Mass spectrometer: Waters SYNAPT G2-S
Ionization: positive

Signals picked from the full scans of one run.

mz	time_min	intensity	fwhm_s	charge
119.060	0.12	4.0e2	8	-
552.505	0.14	4.6e2	9	-
126.067	0.17	3.8e2	7	-
183.124	0.21	4.0e2	9	-
149.095	0.21	3.8e2	7	-
577.201	0.23	3.6e2	6	-
173.081	0.26	5.7e2	9	-
281.053	0.26	4.9e2	6	-
239.956	0.28	4.0e2	5	-
168.954	0.29	1.2e3	6	-
104.009	0.31	6.7e3	10	-
140.960	0.31	3.9e3	7	-
252.907	0.31	1.1e3	5	-
132.004	0.31	1.1e3	4	-
307.096	0.33	5.9e3	7	-
158.096	0.33	5.8e3	6	-
106.004	0.33	5.2e3	8	-
229.141	0.33	4.9e3	8	-
594.369	0.33	3.3e3	10	-
550.341	0.33	3.3e3	7	-
399.122	0.33	2.8e3	7	-
147.031	0.33	2.7e3	8	-
194.935	0.33	2.4e3	7	-
445.264	0.33	2.2e3	8	-
401.236	0.33	1.9e3	5	-
145.035	0.33	1.8e3	10	-
427.116	0.33	1.7e3	9	-
721.505	0.33	1.7e3	10	-
156.890	0.33	1.7e3	9	-
244.917	0.33	1.5e3	5	-
170.927	0.33	1.2e3	5	-
526.394	0.36	8.8e3	7	1
620.509	0.36	8.7e3	9	1
660.487	0.36	8.6e3	7	1
614.446	0.36	8.1e3	8	1
415.253	0.36	7.9e3	7	1
528.409	0.36	7.3e3	8	1
476.305	0.36	6.6e3	7	1
230.890	0.36	6.2e3	7	-
658.472	0.36	5.9e3	9	1
432.279	0.36	5.4e3	7	-
748.539	0.36	4.4e3	8	1
473.264	0.36	4.3e3	7	-
482.367	0.36	4.1e3	7	1
928.691	0.36	4.0e3	8	1
594.367	0.36	3.9e3	8	-
395.206	0.36	3.8e3	8	1
638.393	0.36	3.5e3	8	1
792.565	0.36	3.4e3	7	1
682.420	0.36	3.2e3	7	1
644.492	0.36	3.2e3	7	1
246.862	0.36	2.9e3	6	-
443.266	0.36	2.6e3	9	-
391.070	0.36	2.6e3	6	-
506.315	0.36	2.6e3	6	-
489.289	0.36	2.6e3	7	-
688.517	0.36	2.6e3	7	-
192.940	0.36	2.5e3	9	-
577.342	0.36	2.3e3	7	-
509.367	0.36	2.3e3	8	-
89.060	0.36	2.2e3	9	-
119.048	0.36	2.2e3	8	-
186.900	0.36	2.2e3	5	-
533.316	0.36	2.1e3	9	1
716.547	0.36	2.1e3	7	-
593.439	0.36	2.1e3	9	-
637.466	0.36	2.0e3	8	-
467.245	0.36	1.9e3	9	-
634.452	0.36	1.9e3	8	-
546.399	0.36	1.9e3	9	-
621.369	0.36	1.9e3	9	-
441.318	0.36	1.8e3	10	-
590.424	0.36	1.8e3	8	-
250.177	0.36	1.8e3	11	-
732.544	0.36	1.7e3	10	-
645.462	0.36	1.7e3	7	-
665.393	0.36	1.7e3	8	-
576.482	0.36	1.7e3	9	-
511.384	0.36	1.6e3	9	-
672.522	0.36	1.6e3	6	-
740.461	0.36	1.6e3	8	-
240.884	0.36	1.6e3	4	-
423.219	0.36	1.6e3	8	-
570.459	0.36	1.5e3	6	-
578.340	0.36	1.5e3	6	-
220.935	0.36	1.5e3	6	-
784.487	0.36	1.5e3	5	-
383.127	0.36	1.5e3	9	-
121.028	0.36	1.4e3	8	-
208.912	0.36	1.4e3	5	-
766.529	0.36	1.4e3	8	-
549.414	0.36	1.3e3	7	-
431.351	0.36	1.3e3	10	-
141.102	0.36	1.3e3	8	-
790.549	0.36	1.3e3	8	-
379.193	0.36	1.2e3	8	-
615.956	0.36	1.2e3	7	-
399.241	0.36	1.1e3	11	-
83.086	0.36	1.1e3	11	-
341.196	0.36	1.1e3	11	-
